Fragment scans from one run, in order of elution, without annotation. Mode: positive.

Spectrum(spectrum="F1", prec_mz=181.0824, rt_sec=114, m_z=[141.9581,159.9707,97.9723,149.0611,140.0463,159.0683,125.1359,181.0819,157.9720,140.0039,122.0572,138.0560,140.9677,157.9920,129.1009,165.0535,113.8558,109.9819], int=[100,69,48,48,47,41,38,36,36,34,33,29,27,27,24,24,20,11])

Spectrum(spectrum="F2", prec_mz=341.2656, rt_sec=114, m_z=[341.2672,316.1078,200.0979,298.1083,281.1995,281.1428,323.1844,249.0384,249.1859,196.9523,258.1910,335.2098,193.0297,296.1516,339.2812,253.0419,262.8179,283.0561,313.0648,311.2454,245.1540,209.0802,265.1435,297.0726,275.9899,214.8981,339.2679,218.8858], int=[100,34,28,28,27,25,24,23,23,23,23,22,22,22,22,21,21,21,21,20,20,19,19,19,18,18,18,17])

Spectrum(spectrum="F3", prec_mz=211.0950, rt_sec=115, m_z=[149.9801,186.8406,137.0604,168.0604,199.0896,187.2158,149.9556,193.0933,130.0861,128.9879,171.9601,142.9788,169.9782,163.0064,127.0557,149.0975,189.9705,211.0984,181.1054,152.1669,171.0997,186.9793,151.9708,168.0862,170.9749,169.0490,175.1094,187.1179], int=[100,75,61,57,56,54,53,50,49,48,48,47,47,45,42,42,40,39,36,35,35,32,29,27,25,19,19,15])

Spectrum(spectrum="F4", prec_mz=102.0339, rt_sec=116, m_z=[79.0198,97.0296,88.0216,83.9624,91.0274,88.9473], int=[100,83,55,27,17,13])

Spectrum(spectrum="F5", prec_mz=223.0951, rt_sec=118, m_z=[223.0962,210.1480,113.9597,164.0690,81.0713,191.1066,192.0807,97.1040,164.0512,191.0653,149.0149,96.0490,182.9802,139.9286,187.0254,207.1013,142.1811], int=[100,47,45,44,41,41,41,39,36,35,34,30,30,29,29,29,4])

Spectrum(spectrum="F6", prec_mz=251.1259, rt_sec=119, m_z=[251.1278,235.0474,147.1150,171.0971,223.0970,218.1334,196.1384,190.0116,211.9762,229.0724,167.0336,171.1309,188.0245,109.0332,233.1190,172.0945,232.1396,193.0490,108.0453,218.0130,191.0708], int=[100,64,53,49,47,40,40,39,37,36,34,34,32,32,29,28,27,22,21,14,9])

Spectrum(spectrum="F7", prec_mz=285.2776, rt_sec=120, m_z=[285.2739,103.0772,117.0935,83.0867,235.0383,95.0890,147.0822,85.1011,206.1233,99.0472,209.1620,181.0545,239.0018,198.0474,197.0136,80.9496,185.0027,225.2252,211.9531,227.1747,101.0596,215.0555,173.1524,127.0378,210.1624,261.0643,151.0726,245.0979], int=[100,49,43,22,22,21,21,20,20,20,20,19,18,18,18,17,17,17,17,17,16,16,16,16,16,15,15,15])

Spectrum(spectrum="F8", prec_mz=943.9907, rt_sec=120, m_z=[943.9816,825.0031,506.0357,121.1058,439.1665,164.0690,527.4420,213.1066,347.2214,793.7893,268.1235,515.0421,546.8807,778.5552,869.0301,518.0347,464.0396,327.2032,644.0374,653.9284,594.1080,814.0135,359.2259,485.9315,639.3137,823.3651,693.1937,746.0081], int=[100,23,21,20,19,18,18,18,17,16,16,16,15,15,15,15,15,14,14,14,14,14,13,13,13,13,13,13])

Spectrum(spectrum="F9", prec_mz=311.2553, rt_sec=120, m_z=[311.2565,172.0945,256.0392,85.1011,133.0887,183.1147,109.0997,135.1100,143.1238,235.1785,282.1103,212.0891,149.0222,293.2177,254.1030,272.0113,309.2415,128.0166,167.9754,225.0761,211.1608,241.1951,125.1359,226.9800,266.1804,117.0664,271.2708,277.1073], int=[100,45,45,42,42,42,42,42,39,39,37,36,34,34,33,33,33,32,31,31,31,28,27,26,26,25,25,25])

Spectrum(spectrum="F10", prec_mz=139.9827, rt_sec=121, m_z=[139.9822,116.9661,122.9779,98.9587,82.0264,84.9582,126.9594,121.9671,116.0020,117.9716], int=[100,48,30,26,24,20,19,15,14,13])

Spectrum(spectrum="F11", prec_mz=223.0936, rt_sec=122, m_z=[223.0911,136.0846,109.0250,141.9631,210.1596,179.0325,205.1264,195.1235,192.0808,207.1301,142.0366,206.1241,95.0832,207.1730,172.1206], int=[100,66,59,51,48,46,42,41,39,39,37,33,32,21,13])

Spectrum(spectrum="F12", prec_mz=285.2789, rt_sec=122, m_z=[285.2766,83.0523,155.0051,249.1482,207.1500,219.0299,117.0933,122.1011,155.0794,185.0352,263.1693,125.0936,192.9607,269.1760,148.9931,153.1273,214.1236,108.8880,183.0905,227.1238,234.1340,177.0510,109.0997,86.0999,226.0465,143.8835,225.1013,244.2397], int=[100,24,22,21,21,21,20,19,19,19,19,19,19,19,18,18,18,18,17,17,17,16,16,15,15,15,15,15])

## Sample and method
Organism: Homo sapiens
Mass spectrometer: maXis
Preparation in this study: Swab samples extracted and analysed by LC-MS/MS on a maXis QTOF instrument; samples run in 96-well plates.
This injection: material: skin of right hand
Study: Amazon skin and environmental samples
